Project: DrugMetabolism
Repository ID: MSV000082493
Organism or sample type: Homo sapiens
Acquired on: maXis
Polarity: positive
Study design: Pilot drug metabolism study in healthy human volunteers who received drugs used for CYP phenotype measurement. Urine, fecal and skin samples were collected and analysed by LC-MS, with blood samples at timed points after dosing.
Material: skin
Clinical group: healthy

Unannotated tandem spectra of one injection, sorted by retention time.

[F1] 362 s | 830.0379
Ion m/z: 89.056 99.075 133.080 137.058 177.109 221.134 227.199 228.206 255.231 256.237 283.264 375.202 430.372 685.469 797.020 825.615 826.607 827.036 827.540 827.620 828.052 828.499
norm. int.: 0.062 0.039 0.039 0.046 0.079 0.039 1.000 0.119 0.786 0.250 0.053 0.088 0.063 0.048 0.067 0.077 0.106 0.054 0.103 0.166 0.043 0.134

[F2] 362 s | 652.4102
Ion m/z: 89.053 99.075 108.083 117.086 137.104 166.124 185.110 214.140 215.148 227.198 228.203 337.104 338.106 447.291 563.369 621.413 637.518 649.426 649.481 649.921 650.429 652.408
norm. int.: 0.024 0.025 0.043 0.067 0.082 0.071 0.024 0.024 0.037 0.158 0.051 1.000 0.099 0.027 0.056 0.035 0.022 0.032 0.026 0.042 0.075 0.802

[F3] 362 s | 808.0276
Ion m/z: 99.072 133.080 177.107 199.167 221.133 227.200 228.201 239.152 255.231 256.235 287.148 293.210 331.169 375.207 491.379 584.901 804.016 804.550 805.530 805.831 806.032 806.504
norm. int.: 0.062 0.117 0.090 0.104 0.050 0.903 0.200 0.065 1.000 0.142 0.099 0.056 0.040 0.051 0.049 0.044 0.047 0.046 0.082 0.046 0.071 0.193

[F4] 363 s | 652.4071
Ion m/z: 108.080 117.087 137.101 186.123 195.801 214.136 227.200 233.173 234.834 244.164 337.104 338.107 423.355 505.339 563.373 621.423 649.439 649.479 649.925 650.433 650.502 652.407
norm. int.: 0.023 0.044 0.031 0.028 0.022 0.025 0.121 0.047 0.023 0.046 1.000 0.227 0.045 0.025 0.026 0.023 0.025 0.035 0.027 0.080 0.024 0.787

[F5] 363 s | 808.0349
Ion m/z: 87.039 89.057 133.084 177.112 199.166 221.137 227.199 228.203 255.232 256.233 283.256 287.146 331.170 359.272 375.203 804.549 805.029 805.529 805.586 805.834 806.164 806.491
norm. int.: 0.042 0.042 0.126 0.064 0.044 0.056 0.963 0.156 1.000 0.183 0.048 0.063 0.080 0.048 0.046 0.061 0.040 0.089 0.060 0.076 0.072 0.065

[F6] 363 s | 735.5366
Ion m/z: 87.038 101.092 108.080 115.072 117.087 137.104 157.119 159.132 166.127 175.131 195.151 204.152 227.197 233.173 253.195 262.196 291.217 309.223 367.272 425.317 733.471 733.521
norm. int.: 0.159 0.137 0.282 0.157 0.852 0.545 0.177 0.144 0.458 1.000 0.177 0.738 0.204 0.879 0.148 0.755 0.531 0.242 0.202 0.168 0.206 0.339

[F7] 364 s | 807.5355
Ion m/z: 89.054 117.087 133.082 171.135 175.092 177.110 199.162 221.136 227.200 228.203 255.230 256.234 283.166 283.266 287.150 375.197 491.371 797.027 803.559 805.028 805.511 805.834
norm. int.: 0.064 0.041 0.071 0.042 0.033 0.093 0.042 0.042 1.000 0.136 0.837 0.177 0.035 0.037 0.048 0.042 0.032 0.035 0.033 0.079 0.103 0.059

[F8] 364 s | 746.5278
Ion m/z: 81.025 115.069 117.086 157.100 157.119 175.132 186.121 215.146 227.202 233.176 235.159 244.164 273.186 302.209 331.232 389.254 445.278 447.300 505.336 563.378 737.493 743.500
norm. int.: 0.294 0.409 0.818 0.573 0.240 0.828 0.784 0.701 0.286 0.401 0.234 1.000 0.969 0.375 0.367 0.458 0.266 0.297 0.362 0.331 0.263 0.255

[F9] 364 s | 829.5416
Ion m/z: 89.041 89.056 133.081 177.111 199.167 227.199 228.204 255.231 256.234 257.230 283.261 287.149 311.291 331.172 359.281 375.203 819.028 825.620 826.613 827.061 827.541 827.612
norm. int.: 0.033 0.041 0.099 0.053 0.065 0.888 0.113 1.000 0.217 0.037 0.047 0.051 0.037 0.050 0.038 0.032 0.042 0.032 0.047 0.087 0.100 0.152

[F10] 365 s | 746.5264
Ion m/z: 81.025 99.077 115.072 117.086 175.131 186.120 215.145 233.172 244.165 273.187 302.206 302.709 331.220 387.233 389.255 447.292 503.316 505.333 563.378 621.410 737.507 742.990
norm. int.: 0.388 0.295 0.438 0.622 0.670 0.665 0.859 0.813 1.000 0.791 0.524 0.378 0.451 0.345 0.746 0.625 0.375 0.325 0.509 0.501 0.458 0.330

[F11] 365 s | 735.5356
Ion m/z: 87.039 99.075 101.092 108.081 115.071 117.086 137.101 157.120 166.125 175.131 176.137 204.155 231.157 233.173 234.176 262.195 291.220 349.263 367.266 425.318 541.389 733.512
norm. int.: 0.233 0.154 0.189 0.611 0.283 0.544 0.479 0.226 0.325 1.000 0.139 0.257 0.125 0.940 0.257 0.396 0.336 0.160 0.150 0.128 0.169 0.128

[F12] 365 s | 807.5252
Ion m/z: 89.054 133.082 137.056 175.094 177.114 195.122 199.172 221.139 227.199 228.202 255.231 256.237 283.265 284.265 309.148 311.296 331.173 375.202 803.553 804.564 805.006 805.530
norm. int.: 0.085 0.143 0.107 0.051 0.068 0.067 0.041 0.043 1.000 0.105 0.987 0.148 0.085 0.044 0.041 0.051 0.075 0.041 0.056 0.043 0.087 0.117

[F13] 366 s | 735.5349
Ion m/z: 87.039 99.077 101.090 108.081 115.072 117.087 137.104 157.120 159.134 166.125 175.131 176.131 195.148 204.151 227.199 233.174 262.196 291.216 349.261 367.268 425.314 733.491
norm. int.: 0.235 0.125 0.096 0.683 0.269 0.887 0.295 0.273 0.142 0.480 0.941 0.152 0.239 0.458 0.140 1.000 0.438 0.385 0.220 0.128 0.100 0.102

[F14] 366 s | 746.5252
Ion m/z: 115.071 117.087 157.100 157.117 175.131 185.115 186.122 206.137 215.144 233.174 244.164 273.187 302.211 389.254 429.379 447.295 505.335 563.384 621.416 622.422 679.460 742.997
norm. int.: 0.370 0.462 0.446 0.331 0.483 0.281 0.542 0.271 0.846 0.366 0.670 1.000 0.363 0.392 0.407 0.470 0.485 0.601 0.289 0.345 0.413 0.470

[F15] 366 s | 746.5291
Ion m/z: 117.087 157.119 175.132 185.116 186.122 215.144 227.203 233.173 244.162 273.187 291.215 302.210 331.219 389.251 390.252 429.377 447.299 563.372 679.465 742.486 742.998 743.503
norm. int.: 0.455 0.247 0.401 0.203 0.729 1.000 0.389 0.261 0.532 0.732 0.256 0.506 0.249 0.373 0.226 0.431 0.355 0.303 0.208 0.438 0.590 0.205

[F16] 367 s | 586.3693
Ion m/z: 109.059 166.087 200.172 227.200 228.208 229.213 306.207 359.087 386.292 409.277 430.385 558.023 571.738 582.905 583.410 583.484 584.001 584.391 584.473 584.729 584.835 586.369
norm. int.: 0.036 0.022 0.034 0.134 0.034 0.020 0.021 0.024 0.021 0.020 0.029 0.093 0.025 0.046 0.070 0.029 0.021 0.041 0.021 0.021 0.022 1.000

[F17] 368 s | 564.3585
Ion m/z: 95.044 171.139 177.066 193.769 203.129 217.197 225.160 227.196 273.176 277.235 282.280 308.302 328.331 391.201 405.338 406.377 505.335 525.000 561.393 562.056 562.361 564.356
norm. int.: 0.035 0.060 0.036 0.034 0.043 0.036 0.034 0.094 0.045 0.035 0.040 0.035 0.039 0.044 0.057 0.036 0.041 0.043 0.049 0.034 0.047 1.000

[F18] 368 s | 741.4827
Ion m/z: 133.082 183.177 185.109 186.117 199.172 227.200 228.201 255.229 256.235 283.262 375.197 377.120 429.373 430.370 505.342 561.352 730.482 737.544 738.492 738.554 739.521 739.571
norm. int.: 0.145 0.065 0.076 0.072 0.145 0.925 0.184 1.000 0.252 0.133 0.074 0.064 0.143 0.064 0.066 0.074 0.066 0.106 0.077 0.089 0.139 0.424

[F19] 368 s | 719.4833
Ion m/z: 87.034 89.055 99.075 101.093 117.087 133.083 157.117 166.127 177.109 227.200 228.204 233.176 255.231 256.236 277.226 287.147 291.218 320.729 328.223 716.503 717.466 717.778
norm. int.: 0.092 0.087 0.099 0.111 0.138 0.156 0.081 0.113 0.250 0.968 0.092 0.156 1.000 0.154 0.107 0.102 0.137 0.079 0.073 0.084 0.164 0.075

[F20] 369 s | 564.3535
Ion m/z: 81.064 109.097 115.112 171.113 179.105 183.104 213.111 227.202 267.167 282.278 299.301 310.312 327.333 332.294 337.106 503.347 526.471 540.908 544.489 561.410 561.452 564.355
norm. int.: 0.045 0.038 0.045 0.076 0.037 0.056 0.037 0.052 0.041 0.060 0.038 0.039 0.057 0.041 0.076 0.068 0.052 0.068 0.039 0.080 0.042 1.000

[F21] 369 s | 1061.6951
Ion m/z: 111.114 171.136 225.182 227.200 228.206 229.206 233.035 387.765 580.922 620.453 760.658 779.754 861.494 861.544 953.881 1041.491 1057.765 1058.503 1058.734 1059.668 1059.745 1061.694
norm. int.: 0.007 0.008 0.006 0.049 0.012 0.012 0.007 0.007 0.007 0.008 0.008 0.007 0.007 0.008 0.007 0.007 0.026 0.007 0.013 0.008 0.018 1.000

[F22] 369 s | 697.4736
Ion m/z: 89.055 117.083 131.068 133.082 171.135 227.203 227.263 228.198 243.124 255.232 256.234 273.188 283.258 287.148 311.290 382.160 423.371 541.404 603.447 694.534 695.530 695.589
norm. int.: 0.112 0.120 0.094 0.198 0.099 0.847 0.092 0.211 0.107 1.000 0.140 0.150 0.125 0.168 0.135 0.099 0.120 0.092 0.104 0.201 0.471 0.160

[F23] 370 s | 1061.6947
Ion m/z: 113.056 227.201 255.223 283.271 327.203 563.298 597.380 701.447 769.418 783.474 986.412 1031.592 1037.162 1056.748 1057.614 1057.743 1058.666 1058.715 1058.771 1059.517 1059.745 1061.692
norm. int.: 0.007 0.045 0.006 0.005 0.006 0.005 0.005 0.007 0.006 0.005 0.005 0.006 0.005 0.007 0.006 0.055 0.009 0.007 0.009 0.007 0.013 1.000

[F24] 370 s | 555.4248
Ion m/z: 123.073 157.078 158.104 182.088 188.097 199.166 227.199 239.167 278.204 282.290 311.083 341.093 353.217 411.363 413.306 426.798 501.484 535.197 552.635 553.410 553.446 555.425
norm. int.: 0.031 0.033 0.032 0.031 0.034 0.028 0.123 0.026 0.047 0.027 0.026 0.027 0.028 0.034 0.028 0.027 0.026 0.027 0.204 0.033 0.060 1.000

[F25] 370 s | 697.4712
Ion m/z: 133.080 175.131 177.119 185.159 199.168 227.199 228.203 241.105 251.168 255.232 256.236 257.259 262.254 269.137 288.152 311.296 369.145 380.250 425.285 442.278 694.531 695.540
norm. int.: 0.129 0.105 0.213 0.103 0.108 0.721 0.129 0.121 0.105 0.624 0.097 0.095 0.105 0.105 0.129 0.145 0.097 0.116 0.092 0.100 0.174 1.000

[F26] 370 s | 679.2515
Ion m/z: 99.070 157.119 175.130 227.200 233.178 255.230 256.231 267.171 305.877 337.105 338.105 364.246 365.137 366.141 367.139 438.282 525.344 603.441 675.427 675.740 676.446 677.499
norm. int.: 0.029 0.034 0.030 0.047 0.057 0.041 0.043 0.055 0.028 0.604 0.075 0.047 1.000 0.214 0.071 0.059 0.043 0.092 0.032 0.029 0.036 0.152

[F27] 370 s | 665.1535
Ion m/z: 79.060 99.073 101.093 108.082 115.070 117.086 157.119 175.132 177.114 204.151 233.174 255.233 262.190 311.285 349.266 423.363 483.354 607.394 608.398 661.479 662.462 663.466
norm. int.: 0.158 0.447 0.265 1.000 0.698 0.797 0.306 0.887 0.165 0.399 0.814 0.254 0.189 0.241 0.175 0.880 0.223 0.172 0.175 0.217 0.217 0.742

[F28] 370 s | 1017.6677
Ion m/z: 227.199 228.200 453.278 741.472 742.325 854.568 960.581 962.561 1012.720 1013.722 1014.678 1014.728 1015.674 1015.714 1017.668
norm. int.: 0.039 0.008 0.005 0.005 0.006 0.005 0.005 0.006 0.009 0.033 0.010 0.011 0.008 0.007 1.000

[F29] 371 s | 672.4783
Ion m/z: 81.022 99.074 108.079 115.072 117.087 137.104 157.122 166.125 175.130 185.113 186.123 215.152 227.175 233.176 244.163 255.226 302.211 319.873 389.259 425.375 505.333 669.503
norm. int.: 0.157 0.356 0.262 0.455 1.000 0.461 0.280 0.326 0.606 0.236 0.233 0.294 0.169 0.303 0.292 0.265 0.157 0.169 0.306 0.280 0.306 0.265

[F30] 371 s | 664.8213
Ion m/z: 87.037 99.072 108.081 115.073 117.086 137.104 166.128 173.115 175.131 195.150 233.174 291.217 309.230 311.293 349.257 423.365 607.382 661.361 661.455 661.952 662.359 662.448
norm. int.: 0.232 0.183 0.785 0.185 1.000 0.124 0.222 0.132 0.410 0.149 0.495 0.259 0.124 0.117 0.151 0.212 0.129 0.144 0.154 0.215 0.146 0.144

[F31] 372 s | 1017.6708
Ion m/z: 99.037 123.075 146.092 227.201 255.238 505.355 591.700 593.445 621.415 715.292 728.721 771.394 891.166 958.330 978.623 979.630 1013.710 1014.675 1014.733 1015.627 1015.860 1017.669
norm. int.: 0.006 0.006 0.008 0.035 0.007 0.007 0.007 0.007 0.012 0.006 0.007 0.007 0.007 0.008 0.007 0.007 0.027 0.010 0.019 0.007 0.007 1.000

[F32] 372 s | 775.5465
Ion m/z: 99.077 101.092 115.071 117.086 157.101 175.129 185.113 186.122 215.143 233.177 244.167 273.188 291.219 302.212 331.223 389.254 447.292 505.337 563.374 621.416 679.469 737.504
norm. int.: 0.398 0.378 0.373 0.758 0.319 0.600 0.303 1.000 0.713 0.339 0.966 0.806 0.310 0.335 0.346 0.360 0.600 0.403 0.382 0.425 0.303 0.317

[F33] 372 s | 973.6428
Ion m/z: 133.084 227.201 228.202 229.210 233.173 255.230 291.723 365.082 886.552 969.680 970.646 970.697 971.534 971.614 971.725 973.644
norm. int.: 0.008 0.013 0.008 0.006 0.005 0.012 0.005 0.005 0.006 0.021 0.006 0.008 0.007 0.006 0.010 1.000

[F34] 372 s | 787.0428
Ion m/z: 89.055 227.203 255.230 261.199 276.236 337.108 365.138 447.290 505.331 563.362 588.538 679.455 744.433 750.589 783.528 783.867 784.220 784.516 784.566 785.059 785.528 787.040
norm. int.: 0.029 0.025 0.030 0.026 0.029 0.027 0.053 0.027 0.028 0.032 0.032 0.027 0.034 0.025 0.052 0.062 0.076 0.054 0.038 0.050 0.382 1.000

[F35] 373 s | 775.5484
Ion m/z: 81.024 115.072 117.086 157.118 175.131 186.122 206.139 215.144 243.158 244.164 273.186 302.205 389.249 447.289 505.340 563.379 621.419 679.461 737.505 771.520 772.020 773.523
norm. int.: 0.351 0.494 0.917 0.450 1.000 0.901 0.331 0.802 0.369 0.895 0.506 0.425 0.377 0.670 0.407 0.373 0.387 0.355 0.542 0.345 0.290 0.322

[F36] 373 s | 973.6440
Ion m/z: 101.079 166.119 227.204 228.199 244.169 322.200 365.132 423.362 505.355 529.960 532.236 660.487 773.481 873.924 887.060 969.675 970.559 970.692 971.600 971.692 971.726 973.644
norm. int.: 0.008 0.007 0.038 0.013 0.010 0.008 0.013 0.011 0.010 0.009 0.010 0.008 0.010 0.008 0.009 0.021 0.010 0.030 0.011 0.010 0.009 1.000

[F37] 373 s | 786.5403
Ion m/z: 115.070 175.147 185.117 215.140 227.199 273.208 365.134 389.258 482.281 563.378 604.527 679.458 782.642 783.044 783.118 783.587 783.901 784.067 784.196 784.570 784.880 786.536
norm. int.: 0.014 0.017 0.028 0.018 0.018 0.017 0.029 0.017 0.015 0.021 0.023 0.015 0.017 0.018 0.016 0.070 0.046 0.041 0.054 0.066 0.015 1.000

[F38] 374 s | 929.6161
Ion m/z: 171.134 199.163 227.199 228.204 255.230 925.672 926.678 927.663 929.616
norm. int.: 0.013 0.006 0.019 0.009 0.005 0.016 0.009 0.009 1.000

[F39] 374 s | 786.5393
Ion m/z: 99.077 157.100 157.117 175.133 215.144 227.197 244.168 273.191 295.149 302.718 389.270 619.404 679.462 783.488 783.537 783.591 783.875 784.065 784.197 784.504 784.562 786.539
norm. int.: 0.018 0.015 0.024 0.015 0.024 0.019 0.023 0.019 0.015 0.019 0.019 0.016 0.017 0.016 0.036 0.036 0.028 0.070 0.017 0.016 0.076 1.000

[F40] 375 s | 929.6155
Ion m/z: 115.071 171.138 227.198 233.175 284.265 337.099 353.291 481.275 541.259 730.452 784.467 805.525 821.562 859.066 925.496 925.544 925.648 926.525 926.661 927.610 927.660 929.615
norm. int.: 0.008 0.012 0.019 0.007 0.009 0.007 0.007 0.009 0.008 0.009 0.008 0.007 0.007 0.007 0.007 0.010 0.015 0.007 0.009 0.007 0.010 1.000

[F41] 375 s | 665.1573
Ion m/z: 87.037 99.080 101.093 108.080 115.072 117.087 137.102 157.118 166.126 175.130 204.150 233.173 234.174 291.214 309.226 365.132 483.347 495.268 607.385 662.477 663.466 663.513
norm. int.: 0.186 0.143 0.092 0.496 0.366 1.000 0.243 0.157 0.320 0.747 0.108 0.469 0.142 0.254 0.082 0.117 0.113 0.078 0.098 0.116 0.160 0.373

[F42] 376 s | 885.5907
Ion m/z: 89.057 117.085 133.101 166.122 171.133 199.173 227.198 228.202 233.172 253.193 255.236 305.241 322.216 527.308 685.406 701.459 845.556 881.468 881.643 882.647 883.596 885.591
norm. int.: 0.006 0.009 0.006 0.006 0.011 0.008 0.025 0.011 0.008 0.005 0.006 0.005 0.006 0.006 0.007 0.006 0.007 0.006 0.008 0.013 0.012 1.000

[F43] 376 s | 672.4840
Ion m/z: 87.038 101.090 108.082 117.087 137.104 157.120 166.125 175.129 186.123 195.145 195.802 205.193 215.146 233.175 244.166 253.849 447.294 448.301 505.334 563.380 564.382 621.419
norm. int.: 0.440 0.253 0.588 0.994 1.000 0.335 0.614 0.475 0.658 0.279 0.348 0.256 0.342 0.411 0.307 0.354 0.554 0.244 0.396 0.253 0.269 0.260

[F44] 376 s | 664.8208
Ion m/z: 87.038 99.074 101.089 108.081 115.072 117.086 137.103 157.121 159.135 166.126 175.130 176.134 195.148 204.152 224.166 233.173 291.220 349.258 407.298 425.310 495.275 607.386
norm. int.: 0.068 0.185 0.178 0.457 0.219 1.000 0.325 0.142 0.074 0.190 0.607 0.072 0.139 0.118 0.118 0.444 0.212 0.105 0.064 0.065 0.060 0.082

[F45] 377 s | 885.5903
Ion m/z: 87.047 115.070 171.137 172.137 215.173 227.198 255.232 256.235 325.058 327.248 337.112 351.190 411.365 461.327 506.343 573.420 577.411 881.598 881.638 881.667 883.631 885.592
norm. int.: 0.012 0.021 0.017 0.010 0.012 0.062 0.014 0.014 0.013 0.012 0.013 0.011 0.013 0.013 0.012 0.011 0.015 0.015 0.013 0.020 0.015 1.000

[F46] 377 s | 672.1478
Ion m/z: 87.036 101.092 108.082 115.070 117.087 137.103 157.122 159.135 166.126 175.128 186.124 195.146 195.801 215.150 233.176 244.167 273.190 447.296 505.337 506.334 563.372 621.417
norm. int.: 0.271 0.302 0.988 0.436 1.000 0.495 0.238 0.238 0.598 0.867 0.395 0.505 0.462 0.483 0.419 0.386 0.245 0.274 0.405 0.243 0.286 0.293

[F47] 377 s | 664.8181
Ion m/z: 87.037 99.077 101.090 108.081 115.071 117.086 137.104 157.119 166.126 175.130 176.134 204.155 231.156 233.173 262.202 291.218 292.228 407.301 425.311 493.354 607.401 662.463
norm. int.: 0.214 0.217 0.210 0.320 0.309 0.938 0.250 0.247 0.280 1.000 0.105 0.146 0.094 0.455 0.099 0.214 0.089 0.092 0.130 0.134 0.094 0.093

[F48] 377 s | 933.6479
Ion m/z: 133.079 205.148 227.198 228.203 233.177 243.120 255.230 283.264 496.821 764.996 838.495 929.616 929.690 930.620 930.692 931.040 931.388 931.595 931.644 931.698 932.095 933.647
norm. int.: 0.035 0.011 0.110 0.023 0.011 0.012 0.061 0.013 0.009 0.011 0.010 0.113 0.051 0.096 0.027 0.012 0.011 0.037 0.027 0.017 0.030 1.000

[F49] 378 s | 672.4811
Ion m/z: 99.075 101.092 108.082 115.072 117.088 137.103 157.118 166.127 175.133 186.121 195.148 195.801 204.156 215.149 233.175 253.193 273.197 389.253 447.288 505.344 563.380 621.416
norm. int.: 0.233 0.339 0.944 0.297 1.000 0.910 0.266 0.549 0.667 0.510 0.437 0.311 0.300 0.588 0.457 0.302 0.252 0.431 0.406 0.356 0.319 0.246

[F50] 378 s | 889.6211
Ion m/z: 200.162 221.140 227.200 228.204 255.229 263.150 283.264 311.300 325.213 543.348 575.433 616.381 761.511 839.750 885.591 885.654 886.586 886.671 887.602 887.699 888.052 889.621
norm. int.: 0.010 0.009 0.063 0.036 0.022 0.009 0.033 0.011 0.012 0.010 0.009 0.011 0.016 0.010 0.050 0.036 0.082 0.015 0.025 0.014 0.014 1.000

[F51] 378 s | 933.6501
Ion m/z: 117.086 133.085 199.160 219.124 227.199 228.205 234.175 255.228 256.227 265.155 283.264 284.267 310.282 419.226 929.615 930.620 930.723 931.624 931.711 932.073 932.115 933.650
norm. int.: 0.027 0.050 0.030 0.034 0.200 0.069 0.039 0.105 0.036 0.026 0.116 0.026 0.028 0.041 0.465 0.258 0.036 0.184 0.026 0.039 0.034 1.000

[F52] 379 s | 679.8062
Ion m/z: 81.024 99.074 108.078 117.086 137.103 186.120 228.816 267.180 337.105 338.107 365.136 366.140 380.248 389.246 409.272 447.295 467.310 467.812 505.339 506.336 525.352 563.377
norm. int.: 0.036 0.038 0.043 0.044 0.035 0.047 0.036 0.040 0.395 0.060 1.000 0.188 0.047 0.036 0.036 0.038 0.052 0.048 0.038 0.036 0.040 0.033

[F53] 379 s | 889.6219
Ion m/z: 87.038 117.089 133.081 227.199 228.197 255.235 256.233 283.259 284.272 302.699 337.105 456.360 545.413 689.436 885.587 885.670 886.596 887.571 887.607 887.829 888.065 889.622
norm. int.: 0.013 0.010 0.007 0.067 0.020 0.017 0.011 0.023 0.013 0.007 0.007 0.008 0.008 0.010 0.081 0.040 0.034 0.026 0.028 0.007 0.030 1.000

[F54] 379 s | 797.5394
Ion m/z: 87.037 99.077 108.081 117.087 157.105 166.125 171.137 175.132 184.072 199.094 227.204 233.179 262.704 272.217 365.131 425.315 775.526 793.553 794.047 794.488 795.531 797.540
norm. int.: 0.028 0.027 0.114 0.102 0.022 0.049 0.044 0.094 0.023 0.028 0.054 0.086 0.023 0.028 0.029 0.024 0.023 0.039 0.046 0.026 0.024 1.000

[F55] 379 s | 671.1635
Ion m/z: 81.065 99.077 101.090 108.081 115.067 117.087 137.103 157.119 166.124 175.131 186.123 195.145 195.802 206.141 215.145 233.172 273.198 389.256 447.294 505.333 563.378 621.418
norm. int.: 0.234 0.360 0.209 0.670 0.249 1.000 0.756 0.618 0.345 0.756 0.315 0.596 0.389 0.256 0.337 0.579 0.342 0.340 0.256 0.451 0.229 0.411

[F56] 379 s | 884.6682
Ion m/z: 173.095 179.066 227.199 228.210 233.177 255.227 256.234 283.257 284.196 284.263 299.259 311.295 317.278 359.281 433.295 448.286 771.441 880.640 880.939 881.638 882.559 884.669
norm. int.: 0.052 0.055 1.000 0.074 0.055 0.130 0.053 0.185 0.069 0.050 0.078 0.063 0.047 0.108 0.053 0.052 0.053 0.058 0.107 0.160 0.061 0.450

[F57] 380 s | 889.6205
Ion m/z: 89.052 133.081 175.131 186.123 219.127 227.202 228.199 229.212 255.230 256.239 283.264 463.259 699.431 876.131 885.472 885.590 885.673 886.594 887.586 887.674 888.041 889.621
norm. int.: 0.024 0.017 0.018 0.016 0.021 0.095 0.024 0.015 0.112 0.022 0.044 0.018 0.019 0.016 0.017 0.242 0.070 0.205 0.096 0.038 0.049 1.000

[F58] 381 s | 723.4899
Ion m/z: 117.088 327.076 383.141 384.138 439.203 440.208 495.264 496.273 497.273 551.329 552.336 553.333 607.392 608.394 609.402 663.454 664.461 665.456 685.435 686.442 721.457 721.565
norm. int.: 0.019 0.039 0.024 0.021 0.070 0.019 0.224 0.059 0.038 0.272 0.111 0.023 0.353 0.165 0.049 1.000 0.497 0.107 0.223 0.083 0.019 0.017

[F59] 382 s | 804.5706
Ion m/z: 101.091 117.088 175.131 186.123 206.138 215.145 233.172 244.163 273.185 302.206 302.708 389.252 447.292 505.336 563.372 621.408 679.464 737.502 795.544 800.539 801.571 802.576
norm. int.: 0.126 0.157 0.275 0.240 0.092 0.145 0.084 0.208 0.135 0.143 0.142 0.115 0.160 0.200 0.134 0.129 0.169 0.092 0.087 0.123 1.000 0.561

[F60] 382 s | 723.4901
Ion m/z: 307.107 327.077 363.167 383.142 439.209 440.210 495.264 496.268 551.329 552.332 553.333 607.391 608.340 608.394 609.395 663.455 663.543 664.458 665.464 685.434 686.443 687.452
norm. int.: 0.013 0.033 0.013 0.036 0.075 0.029 0.195 0.022 0.289 0.090 0.033 0.427 0.014 0.194 0.062 1.000 0.018 0.485 0.067 0.188 0.037 0.014

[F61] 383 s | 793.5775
Ion m/z: 87.038 99.076 108.081 115.071 117.086 137.103 157.119 159.135 166.125 175.130 195.146 204.152 224.167 227.199 233.174 262.196 291.217 349.253 367.271 425.307 483.350 541.395
norm. int.: 0.179 0.328 0.514 0.324 0.625 0.533 0.256 0.134 0.444 1.000 0.224 0.607 0.134 0.252 0.874 0.588 0.619 0.142 0.119 0.141 0.163 0.133

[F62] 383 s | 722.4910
Ion m/z: 327.083 383.137 384.142 407.363 439.203 440.208 441.205 495.264 496.264 551.329 552.336 553.342 607.392 608.397 609.393 663.454 664.459 665.463 666.466 685.438 686.444 719.565
norm. int.: 0.028 0.028 0.024 0.011 0.103 0.043 0.011 0.177 0.070 0.323 0.113 0.017 0.443 0.166 0.035 1.000 0.520 0.075 0.026 0.112 0.039 0.011

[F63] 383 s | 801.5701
Ion m/z: 101.091 115.072 117.087 157.118 175.130 186.121 215.143 227.200 233.173 244.164 273.184 302.208 331.213 447.297 505.335 563.379 621.415 679.461 795.539 797.533 797.620 801.571
norm. int.: 0.038 0.058 0.111 0.045 0.070 0.135 0.072 0.047 0.083 0.081 0.079 0.092 0.041 0.050 0.038 0.059 0.035 0.086 0.043 0.049 0.037 1.000
